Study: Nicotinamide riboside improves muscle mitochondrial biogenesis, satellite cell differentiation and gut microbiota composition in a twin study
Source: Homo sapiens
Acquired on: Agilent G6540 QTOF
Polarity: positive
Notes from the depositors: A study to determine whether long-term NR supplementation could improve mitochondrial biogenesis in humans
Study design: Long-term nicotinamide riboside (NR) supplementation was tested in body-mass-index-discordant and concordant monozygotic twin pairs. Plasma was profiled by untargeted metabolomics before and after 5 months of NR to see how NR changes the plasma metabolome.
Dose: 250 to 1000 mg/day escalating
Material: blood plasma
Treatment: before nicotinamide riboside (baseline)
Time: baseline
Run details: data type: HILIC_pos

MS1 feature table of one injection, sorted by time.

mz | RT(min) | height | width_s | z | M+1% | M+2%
567.182 | 2.15 | 5.1e2 | 3 | - | - | -
408.331 | 2.15 | 4.4e2 | 5 | - | - | -
955.581 | 2.16 | 1.7e3 | 4 | 1 | 54 | 34
314.181 | 2.16 | 1.2e3 | 5 | - | - | -
522.257 | 2.16 | 1.1e3 | 10 | 1 | 49 | -
977.559 | 2.16 | 6.2e2 | 3 | 1 | 90 | -
615.493 | 2.16 | 4.4e2 | 7 | - | - | -
516.248 | 2.17 | 9.9e2 | 6 | - | - | -
488.312 | 2.17 | 6.4e2 | 5 | - | - | -
498.334 | 2.17 | 5.7e2 | 3 | - | - | -
372.275 | 2.17 | 5.1e2 | 15 | - | - | -
142.098 | 2.17 | 4.7e2 | 5 | - | - | -
208.169 | 2.17 | 4.3e2 | 6 | - | - | -
300.202 | 2.17 | 4.1e2 | 6 | - | - | -
466.329 | 2.18 | 1.6e3 | 5 | 1 | 43 | -
931.578 | 2.18 | 1.3e3 | 4 | 1 | 50 | 31
953.559 | 2.18 | 7.3e2 | 3 | 1 | 60 | -
224.177 | 2.18 | 4.3e2 | 6 | - | - | -
228.196 | 2.19 | 2.5e3 | 76 | - | - | -
245.187 | 2.19 | 1.7e3 | 4 | - | - | -
144.102 | 2.19 | 1.1e3 | 4 | - | - | -
359.123 | 2.19 | 8.4e2 | 12 | - | - | -
492.248 | 2.19 | 7.4e2 | 5 | - | - | -
318.182 | 2.20 | 8.0e2 | 4 | - | - | -
332.208 | 2.20 | 7.3e2 | 4 | - | - | -
929.561 | 2.20 | 6.2e2 | 5 | - | - | -
334.139 | 2.20 | 5.8e2 | 3 | - | - | -
257.224 | 2.20 | 5.5e2 | 2 | - | - | -
386.127 | 2.20 | 5.3e2 | 6 | - | - | -
410.348 | 2.20 | 4.7e2 | 20 | - | - | -
313.275 | 2.20 | 4.2e2 | 5 | - | - | -
226.159 | 2.21 | 1.4e3 | 7 | - | - | -
907.579 | 2.21 | 9.5e2 | 4 | 1 | 44 | -
498.258 | 2.21 | 9.4e2 | 6 | 1 | 38 | -
243.137 | 2.21 | 7.4e2 | 6 | - | - | -
930.564 | 2.21 | 6.0e2 | 3 | - | - | -
707.490 | 2.21 | 5.1e2 | 23 | - | - | -
498.402 | 2.21 | 4.1e2 | 7 | - | - | -
663.454 | 2.22 | 2.0e3 | 77 | - | - | -
574.312 | 2.22 | 1.1e3 | 10 | 1 | 43 | -
576.328 | 2.22 | 9.7e2 | 10 | 1 | 51 | -
229.200 | 2.22 | 5.3e2 | 6 | - | - | -
304.214 | 2.22 | 4.1e2 | 9 | - | - | -
198.160 | 2.22 | 4.0e2 | 5 | - | - | -
130.061 | 2.23 | 2.0e3 | 4 | - | - | -
157.133 | 2.23 | 6.7e2 | 4 | - | - | -
364.144 | 2.23 | 5.7e2 | 16 | - | - | -
212.172 | 2.23 | 4.9e2 | 9 | - | - | -
598.313 | 2.23 | 4.2e2 | 5 | - | - | -
644.493 | 2.24 | 6.7e2 | 7 | 1 | 54 | -
382.378 | 2.24 | 6.2e2 | 12 | - | - | -
165.138 | 2.24 | 5.8e2 | 9 | - | - | -
474.260 | 2.24 | 4.5e2 | 5 | - | - | -
280.238 | 2.24 | 4.2e2 | 10 | - | - | -
452.275 | 2.25 | 1.3e3 | 6 | - | - | -
271.091 | 2.25 | 1.0e3 | 5 | - | - | -
351.330 | 2.25 | 6.6e2 | 21 | - | - | -
224.129 | 2.25 | 4.1e2 | 4 | - | - | -
452.280 | 2.27 | 8.6e2 | 6 | - | - | -
429.339 | 2.27 | 4.8e2 | 10 | - | - | -
212.143 | 2.28 | 1.2e3 | 14 | - | - | -
90.935 | 2.28 | 7.1e2 | 18 | - | - | -
296.149 | 2.28 | 6.8e2 | 4 | - | - | -
119.088 | 2.28 | 6.1e2 | 3 | - | - | -
90.091 | 2.29 | 2.6e3 | 4 | - | - | -
227.176 | 2.29 | 7.8e2 | 4 | - | - | -
602.345 | 2.29 | 6.8e2 | 4 | - | - | -
385.350 | 2.29 | 4.1e2 | 4 | - | - | -
440.314 | 2.30 | 2.6e3 | 5 | - | - | -
462.296 | 2.30 | 9.8e2 | 4 | - | - | -
381.343 | 2.30 | 7.3e2 | 3 | - | - | -
299.139 | 2.30 | 5.8e2 | 5 | - | - | -
696.442 | 2.30 | 5.4e2 | 9 | 1 | 49 | -
195.185 | 2.30 | 5.4e2 | 13 | - | - | -
601.335 | 2.30 | 5.1e2 | 12 | - | - | -
115.086 | 2.31 | 4.8e2 | 7 | - | - | -
600.329 | 2.33 | 9.2e2 | 11 | - | - | -
337.141 | 2.33 | 7.4e2 | 9 | - | - | -
109.076 | 2.33 | 6.1e2 | 4 | - | - | -
422.348 | 2.33 | 4.9e2 | 9 | - | - | -
103.955 | 2.34 | 3.3e3 | 103 | - | - | -
145.985 | 2.34 | 8.8e2 | 3 | - | - | -
592.324 | 2.34 | 7.3e2 | 12 | - | - | -
172.096 | 2.34 | 5.5e2 | 9 | - | - | -
142.097 | 2.34 | 5.2e2 | 4 | - | - | -
364.306 | 2.34 | 5.2e2 | 16 | - | - | -
265.116 | 2.34 | 5.1e2 | 12 | - | - | -
302.198 | 2.34 | 5.0e2 | 5 | - | - | -
428.383 | 2.35 | 5.1e2 | 22 | - | - | -
155.118 | 2.35 | 4.2e2 | 15 | - | - | -
319.282 | 2.36 | 4.5e2 | 12 | - | - | -
210.160 | 2.36 | 4.2e2 | 12 | - | - | -
250.144 | 2.37 | 2.6e3 | 4 | - | - | -
270.156 | 2.37 | 1.1e3 | 4 | - | - | -
440.384 | 2.37 | 4.7e2 | 5 | - | - | -
229.197 | 2.37 | 4.3e2 | 9 | - | - | -
288.290 | 2.38 | 1.8e3 | 109 | 1 | 27 | -
537.535 | 2.38 | 1.2e3 | 24 | - | - | -
317.150 | 2.38 | 9.3e2 | 6 | - | - | -
253.128 | 2.38 | 6.7e2 | 5 | - | - | -
59.060 | 2.38 | 4.6e2 | 9 | - | - | -
272.231 | 2.39 | 4.2e2 | 7 | - | - | -
336.311 | 2.40 | 7.6e2 | 4 | - | - | -
594.340 | 2.40 | 5.4e2 | 9 | - | - | -
156.113 | 2.40 | 4.7e2 | 13 | - | - | -
206.190 | 2.40 | 4.3e2 | 20 | - | - | -
192.138 | 2.41 | 1.7e3 | 33 | - | - | -
322.285 | 2.41 | 8.0e2 | 2 | - | - | -
60.055 | 2.42 | 5.3e2 | 4 | - | - | -
196.145 | 2.43 | 4.9e2 | 5 | - | - | -
316.320 | 2.44 | 7.6e2 | 14 | - | - | -
523.286 | 2.44 | 5.7e2 | 3 | - | - | -
127.086 | 2.44 | 4.2e2 | 5 | - | - | -
282.279 | 2.46 | 9.2e2 | 9 | - | - | -
146.117 | 2.46 | 9.1e2 | 4 | - | - | -
378.324 | 2.46 | 7.4e2 | 37 | - | - | -
484.381 | 2.46 | 5.0e2 | 8 | - | - | -
79.990 | 2.46 | 4.3e2 | 8 | - | - | -
151.096 | 2.47 | 1.9e3 | 60 | - | - | -
339.345 | 2.47 | 1.5e3 | 77 | 1 | 19 | -
227.174 | 2.47 | 1.3e3 | 49 | - | - | -
276.196 | 2.47 | 1.1e3 | 6 | - | - | -
615.486 | 2.47 | 7.2e2 | 18 | - | - | -
396.357 | 2.47 | 5.4e2 | 12 | - | - | -
309.296 | 2.47 | 4.9e2 | 6 | - | - | -
283.178 | 2.47 | 4.4e2 | 9 | - | - | -
145.076 | 2.47 | 4.1e2 | 8 | - | - | -
311.314 | 2.48 | 1.0e3 | 13 | - | - | -
206.138 | 2.48 | 4.4e2 | 5 | - | - | -
168.123 | 2.49 | 8.2e2 | 21 | - | - | -
364.305 | 2.49 | 6.3e2 | 5 | - | - | -
243.205 | 2.49 | 6.2e2 | 8 | - | - | -
577.333 | 2.49 | 5.9e2 | 7 | - | - | -
524.275 | 2.49 | 4.3e2 | 12 | - | - | -
222.114 | 2.49 | 4.2e2 | 4 | - | - | -
171.149 | 2.50 | 4.7e2 | 8 | - | - | -
319.283 | 2.50 | 4.1e2 | 3 | - | - | -
234.221 | 2.51 | 7.7e2 | 10 | - | - | -
488.298 | 2.51 | 5.1e2 | 4 | - | - | -
521.339 | 2.51 | 4.3e2 | 7 | - | - | -
336.317 | 2.52 | 9.6e2 | 26 | - | - | -
114.091 | 2.52 | 6.3e2 | 12 | - | - | -
598.312 | 2.52 | 4.0e2 | 11 | - | - | -
257.222 | 2.52 | 4.0e2 | 20 | - | - | -
181.134 | 2.53 | 7.3e2 | 9 | - | - | -
162.128 | 2.53 | 6.0e2 | 18 | - | - | -
158.117 | 2.53 | 5.8e2 | 5 | - | - | -
213.196 | 2.53 | 5.1e2 | 22 | - | - | -
199.131 | 2.54 | 7.9e2 | 9 | - | - | -
498.350 | 2.54 | 4.5e2 | 14 | - | - | -
369.347 | 2.54 | 4.0e2 | 6 | - | - | -
199.128 | 2.55 | 7.7e2 | 30 | - | - | -
242.222 | 2.55 | 6.1e2 | 17 | - | - | -
256.174 | 2.55 | 5.8e2 | 7 | - | - | -
133.076 | 2.55 | 5.2e2 | 9 | - | - | -
210.158 | 2.55 | 4.7e2 | 12 | - | - | -
498.399 | 2.55 | 4.4e2 | 12 | - | - | -
288.089 | 2.55 | 4.2e2 | 6 | - | - | -
576.329 | 2.56 | 1.1e3 | 9 | - | - | -
120.102 | 2.56 | 1.0e3 | 7 | - | - | -
454.370 | 2.56 | 5.4e2 | 9 | - | - | -
560.330 | 2.56 | 4.8e2 | 9 | - | - | -
440.384 | 2.56 | 4.7e2 | 10 | - | - | -
688.514 | 2.56 | 4.2e2 | 2 | - | - | -
452.395 | 2.57 | 2.6e3 | 110 | - | - | -
276.183 | 2.57 | 2.6e3 | 2 | - | - | -
122.081 | 2.57 | 1.3e3 | 13 | - | - | -
212.144 | 2.57 | 7.6e2 | 16 | - | - | -
707.491 | 2.57 | 6.9e2 | 53 | - | - | -
334.138 | 2.57 | 6.3e2 | 4 | - | - | -
161.136 | 2.57 | 5.9e2 | 3 | - | - | -
300.202 | 2.57 | 5.8e2 | 10 | - | - | -
114.127 | 2.57 | 5.2e2 | 4 | - | - | -
279.170 | 2.58 | 1.2e3 | 4 | - | - | -
359.124 | 2.58 | 8.9e2 | 6 | - | - | -
558.320 | 2.58 | 7.7e2 | 10 | - | - | -
428.383 | 2.58 | 7.5e2 | 16 | - | - | -
157.133 | 2.58 | 5.9e2 | 19 | - | - | -
316.321 | 2.58 | 5.7e2 | 26 | - | - | -
302.194 | 2.58 | 5.2e2 | 3 | - | - | -
408.180 | 2.58 | 5.1e2 | 5 | - | - | -
408.331 | 2.58 | 4.5e2 | 7 | - | - | -
203.064 | 2.59 | 7.8e2 | 6 | - | - | -
142.097 | 2.59 | 4.6e2 | 29 | - | - | -
195.123 | 2.60 | 2.0e3 | 48 | - | - | -
259.014 | 2.60 | 1.0e3 | 5 | - | - | -
469.394 | 2.60 | 8.4e2 | 17 | - | - | -
337.142 | 2.60 | 7.9e2 | 18 | - | - | -
574.310 | 2.60 | 7.6e2 | 6 | - | - | -
243.135 | 2.60 | 7.4e2 | 7 | - | - | -
500.277 | 2.60 | 7.3e2 | 5 | - | - | -
239.149 | 2.60 | 7.1e2 | 26 | - | - | -
312.155 | 2.60 | 6.9e2 | 15 | - | - | -
386.126 | 2.60 | 6.8e2 | 13 | - | - | -
265.115 | 2.60 | 5.8e2 | 12 | - | - | -
746.563 | 2.60 | 4.2e2 | 16 | - | - | -
190.050 | 2.61 | 2.0e3 | 3 | - | - | -
262.252 | 2.61 | 7.0e2 | 13 | - | - | -
282.281 | 2.61 | 6.7e2 | 9 | - | - | -
139.050 | 2.61 | 5.6e2 | 10 | - | - | -
422.348 | 2.61 | 5.4e2 | 8 | - | - | -
372.271 | 2.61 | 5.3e2 | 4 | - | - | -
672.524 | 2.61 | 4.6e2 | 42 | - | - | -
105.043 | 2.61 | 4.3e2 | 7 | - | - | -
325.200 | 2.61 | 4.1e2 | 7 | - | - | -
64.016 | 2.62 | 2.0e3 | 7 | - | - | -
593.294 | 2.62 | 8.2e2 | 5 | - | - | -
333.303 | 2.62 | 5.2e2 | 9 | - | - | -
372.275 | 2.62 | 4.3e2 | 13 | - | - | -
276.195 | 2.63 | 1.3e3 | 5 | - | - | -
214.181 | 2.63 | 4.7e2 | 13 | - | - | -
336.312 | 2.64 | 8.1e2 | 13 | - | - | -
553.299 | 2.64 | 4.2e2 | 4 | - | - | -
209.103 | 2.65 | 1.5e3 | 4 | - | - | -
143.118 | 2.66 | 1.5e3 | 6 | - | - | -
231.085 | 2.66 | 1.3e3 | 6 | - | - | -
226.128 | 2.66 | 7.3e2 | 4 | - | - | -
386.123 | 2.66 | 6.0e2 | 12 | - | - | -
365.344 | 2.66 | 4.8e2 | 18 | - | - | -
272.233 | 2.67 | 6.9e2 | 15 | - | - | -
385.348 | 2.67 | 5.0e2 | 15 | - | - | -
688.519 | 2.67 | 4.2e2 | 16 | - | - | -
210.162 | 2.67 | 4.1e2 | 5 | - | - | -
518.323 | 2.67 | 4.0e2 | 16 | - | - | -
571.460 | 2.68 | 1.0e3 | 55 | - | - | -
497.424 | 2.69 | 7.8e2 | 39 | - | - | -
391.283 | 2.69 | 6.9e2 | 30 | - | - | -
59.060 | 2.69 | 4.6e2 | 4 | - | - | -
126.110 | 2.69 | 4.4e2 | 6 | - | - | -
382.379 | 2.70 | 8.2e2 | 7 | - | - | -
309.296 | 2.70 | 4.6e2 | 15 | - | - | -
107.069 | 2.71 | 4.3e2 | 6 | - | - | -
115.087 | 2.71 | 4.2e2 | 4 | - | - | -
396.356 | 2.71 | 4.2e2 | 7 | - | - | -
522.355 | 2.71 | 4.1e2 | 9 | - | - | -
153.101 | 2.72 | 4.6e2 | 2 | - | - | -
173.129 | 2.72 | 4.4e2 | 13 | - | - | -
243.207 | 2.73 | 7.4e2 | 12 | - | - | -
147.984 | 2.73 | 4.6e2 | 13 | - | - | -
284.295 | 2.74 | 2.7e3 | 80 | - | - | -
192.101 | 2.74 | 6.5e2 | 8 | - | - | -
679.510 | 2.74 | 5.0e2 | 28 | - | - | -
174.127 | 2.74 | 4.7e2 | 7 | - | - | -
312.161 | 2.74 | 4.5e2 | 4 | - | - | -
89.059 | 2.74 | 4.4e2 | 7 | - | - | -
145.985 | 2.75 | 9.3e2 | 4 | - | - | -
239.149 | 2.75 | 7.2e2 | 4 | - | - | -
199.132 | 2.75 | 6.5e2 | 5 | - | - | -
319.284 | 2.75 | 4.4e2 | 12 | - | - | -
428.337 | 2.76 | 1.0e3 | 38 | 1 | 34 | -
129.102 | 2.76 | 8.5e2 | 4 | - | - | -
291.069 | 2.76 | 7.8e2 | 4 | - | - | -
251.154 | 2.76 | 5.5e2 | 7 | - | - | -
290.285 | 2.76 | 5.0e2 | 5 | - | - | -
119.089 | 2.76 | 5.0e2 | 15 | - | - | -
206.139 | 2.76 | 4.4e2 | 3 | - | - | -
340.349 | 2.76 | 4.1e2 | 8 | - | - | -
122.053 | 2.77 | 8.6e2 | 10 | - | - | -
266.222 | 2.77 | 7.0e2 | 15 | - | - | -
234.221 | 2.77 | 6.5e2 | 5 | - | - | -
156.113 | 2.77 | 5.9e2 | 10 | - | - | -
651.536 | 2.77 | 4.2e2 | 3 | - | - | -
381.340 | 2.78 | 8.0e2 | 7 | - | - | -
237.232 | 2.78 | 5.8e2 | 15 | - | - | -
227.211 | 2.78 | 4.5e2 | 7 | - | - | -
318.193 | 2.78 | 4.5e2 | 10 | - | - | -
346.131 | 2.78 | 4.1e2 | 7 | - | - | -
137.046 | 2.79 | 7.1e2 | 6 | - | - | -
289.294 | 2.79 | 5.7e2 | 20 | - | - | -
223.217 | 2.79 | 4.1e2 | 24 | - | - | -
484.404 | 2.79 | 4.0e2 | 4 | - | - | -
130.159 | 2.80 | 2.9e3 | 109 | - | - | -
105.954 | 2.80 | 1.5e3 | 26 | - | - | -
120.102 | 2.80 | 1.4e3 | 4 | - | - | -
736.476 | 2.80 | 4.3e2 | 6 | - | - | -
181.169 | 2.80 | 4.2e2 | 18 | - | - | -
214.180 | 2.80 | 4.1e2 | 9 | - | - | -
164.129 | 2.82 | 1.1e3 | 9 | - | - | -
210.162 | 2.82 | 4.6e2 | 18 | - | - | -
500.277 | 2.82 | 4.2e2 | 6 | - | - | -
144.066 | 2.82 | 4.2e2 | 4 | - | - | -
285.299 | 2.83 | 7.2e2 | 15 | - | - | -
391.342 | 2.83 | 6.8e2 | 32 | - | - | -
127.086 | 2.83 | 4.7e2 | 6 | - | - | -
454.371 | 2.83 | 4.4e2 | 5 | - | - | -
907.530 | 2.83 | 4.2e2 | 4 | - | - | -
158.118 | 2.84 | 1.9e3 | 5 | - | - | -
627.535 | 2.84 | 1.8e3 | 6 | 1 | 54 | 20
909.547 | 2.84 | 1.3e3 | 5 | 1 | 54 | 21
195.185 | 2.84 | 5.7e2 | 14 | - | - | -
585.476 | 2.84 | 5.2e2 | 18 | - | - | -
325.201 | 2.84 | 4.3e2 | 16 | - | - | -
410.346 | 2.84 | 4.3e2 | 10 | - | - | -
453.398 | 2.85 | 9.9e2 | 25 | - | - | -
300.201 | 2.85 | 7.6e2 | 4 | - | - | -
153.138 | 2.85 | 5.6e2 | 7 | - | - | -
255.208 | 2.85 | 4.1e2 | 4 | - | - | -
469.390 | 2.86 | 7.7e2 | 9 | - | - | -
166.087 | 2.86 | 7.4e2 | 7 | - | - | -
541.451 | 2.86 | 7.0e2 | 17 | - | - | -
266.224 | 2.86 | 7.0e2 | 10 | - | - | -
625.518 | 2.86 | 5.7e2 | 10 | - | - | -
160.108 | 2.87 | 2.3e3 | 4 | - | - | -
553.299 | 2.87 | 5.6e2 | 5 | - | - | -
312.156 | 2.87 | 4.3e2 | 6 | - | - | -
333.299 | 2.88 | 8.8e2 | 18 | - | - | -
522.352 | 2.88 | 5.2e2 | 3 | - | - | -
280.237 | 2.89 | 5.1e2 | 6 | - | - | -
372.273 | 2.89 | 4.5e2 | 18 | - | - | -
160.135 | 2.90 | 4.5e2 | 9 | - | - | -
664.457 | 2.91 | 1.1e3 | 78 | - | - | -
358.091 | 2.91 | 6.9e2 | 2 | - | - | -
406.327 | 2.91 | 5.3e2 | 4 | - | - | -
224.128 | 2.91 | 4.4e2 | 4 | - | - | -
193.144 | 2.92 | 6.8e2 | 11 | - | - | -
234.097 | 2.92 | 5.2e2 | 5 | - | - | -
527.434 | 2.93 | 1.3e3 | 27 | - | - | -
195.148 | 2.93 | 7.0e2 | 16 | - | - | -
319.283 | 2.93 | 5.0e2 | 6 | - | - | -
369.344 | 2.94 | 4.6e2 | 8 | - | - | -
111.091 | 2.94 | 4.4e2 | 23 | - | - | -
408.368 | 2.95 | 2.9e3 | 106 | - | - | -
599.504 | 2.95 | 8.6e2 | 6 | - | - | -
322.288 | 2.95 | 6.9e2 | 13 | - | - | -
229.199 | 2.95 | 6.4e2 | 14 | - | - | -
199.130 | 2.95 | 6.2e2 | 7 | - | - | -
312.160 | 2.95 | 5.2e2 | 7 | - | - | -
156.112 | 2.95 | 4.4e2 | 11 | - | - | -
665.460 | 2.95 | 4.2e2 | 10 | - | - | -
114.055 | 2.96 | 9.1e2 | 14 | - | - | -
316.322 | 2.96 | 6.4e2 | 21 | - | - | -
336.316 | 2.97 | 8.6e2 | 14 | - | - | -
513.421 | 2.97 | 6.7e2 | 12 | - | - | -
628.501 | 2.97 | 6.6e2 | 8 | - | - | -
337.143 | 2.97 | 5.5e2 | 23 | - | - | -
347.314 | 2.97 | 5.4e2 | 8 | - | - | -
142.097 | 2.97 | 4.2e2 | 12 | - | - | -
391.284 | 2.98 | 6.3e2 | 13 | - | - | -
364.341 | 2.99 | 1.5e3 | 83 | - | - | -
231.171 | 2.99 | 1.2e3 | 7 | - | - | -
358.093 | 2.99 | 6.2e2 | 18 | - | - | -
454.375 | 2.99 | 5.1e2 | 9 | - | - | -
76.076 | 2.99 | 4.5e2 | 5 | - | - | -
710.208 | 2.99 | 4.2e2 | 37 | - | - | -
120.102 | 3.00 | 1.2e3 | 4 | - | - | -
290.286 | 3.00 | 4.6e2 | 17 | - | - | -
702.537 | 3.01 | 5.7e2 | 29 | - | - | -
675.672 | 3.01 | 5.1e2 | 4 | - | - | -
181.170 | 3.01 | 4.0e2 | 7 | - | - | -
178.158 | 3.01 | 4.0e2 | 10 | - | - | -
336.314 | 3.02 | 1.0e3 | 12 | - | - | -
158.964 | 3.02 | 7.2e2 | 16 | - | - | -
213.196 | 3.02 | 5.0e2 | 12 | - | - | -
212.144 | 3.03 | 1.0e3 | 39 | - | - | -
170.082 | 3.03 | 9.8e2 | 5 | - | - | -
708.445 | 3.03 | 9.4e2 | 5 | 1 | 40 | -
557.449 | 3.03 | 6.3e2 | 7 | - | - | -
214.180 | 3.03 | 4.7e2 | 6 | - | - | -
372.347 | 3.03 | 4.4e2 | 7 | - | - | -
429.336 | 3.03 | 4.1e2 | 10 | - | - | -
197.128 | 3.04 | 8.6e2 | 4 | - | - | -
139.049 | 3.04 | 5.5e2 | 23 | - | - | -
603.534 | 3.04 | 4.3e2 | 9 | - | - | -
223.217 | 3.04 | 4.3e2 | 6 | - | - | -
126.110 | 3.04 | 4.0e2 | 6 | - | - | -
380.337 | 3.05 | 2.0e3 | 76 | - | - | -
391.342 | 3.05 | 7.9e2 | 5 | - | - | -
285.300 | 3.05 | 7.7e2 | 10 | - | - | -
266.222 | 3.05 | 6.9e2 | 5 | - | - | -
157.133 | 3.05 | 5.0e2 | 15 | - | - | -
409.372 | 3.06 | 7.3e2 | 26 | - | - | -
187.057 | 3.07 | 6.4e2 | 6 | - | - | -
242.222 | 3.07 | 6.3e2 | 11 | - | - | -
601.518 | 3.07 | 4.1e2 | 8 | - | - | -
150.112 | 3.08 | 1.3e3 | 5 | - | - | -
363.311 | 3.08 | 7.8e2 | 16 | - | - | -
378.327 | 3.08 | 6.0e2 | 21 | - | - | -
309.297 | 3.08 | 5.6e2 | 25 | - | - | -
520.334 | 3.08 | 4.9e2 | 8 | - | - | -
256.173 | 3.08 | 4.1e2 | 10 | - | - | -
125.107 | 3.09 | 2.1e3 | 100 | - | - | -
244.191 | 3.09 | 1.0e3 | 21 | - | - | -
708.497 | 3.09 | 6.5e2 | 18 | - | - | -
883.531 | 3.09 | 4.7e2 | 4 | - | - | -
306.278 | 3.09 | 4.3e2 | 4 | - | - | -
283.174 | 3.10 | 5.0e2 | 9 | - | - | -
114.061 | 3.11 | 8.0e2 | 7 | - | - | -
351.330 | 3.11 | 7.4e2 | 30 | - | - | -
557.445 | 3.11 | 6.5e2 | 15 | - | - | -
592.320 | 3.11 | 4.8e2 | 13 | - | - | -
86.908 | 3.12 | 1.6e3 | 4 | - | - | -
213.141 | 3.12 | 6.2e2 | 5 | - | - | -
679.510 | 3.12 | 4.2e2 | 15 | - | - | -
166.086 | 3.13 | 1.1e3 | 7 | - | - | -
125.937 | 3.13 | 6.6e2 | 5 | - | - | -
707.485 | 3.13 | 4.8e2 | 6 | - | - | -
334.138 | 3.13 | 4.4e2 | 21 | - | - | -
298.116 | 3.13 | 4.3e2 | 4 | - | - | -
408.330 | 3.13 | 4.1e2 | 14 | - | - | -
425.368 | 3.14 | 6.3e2 | 10 | - | - | -
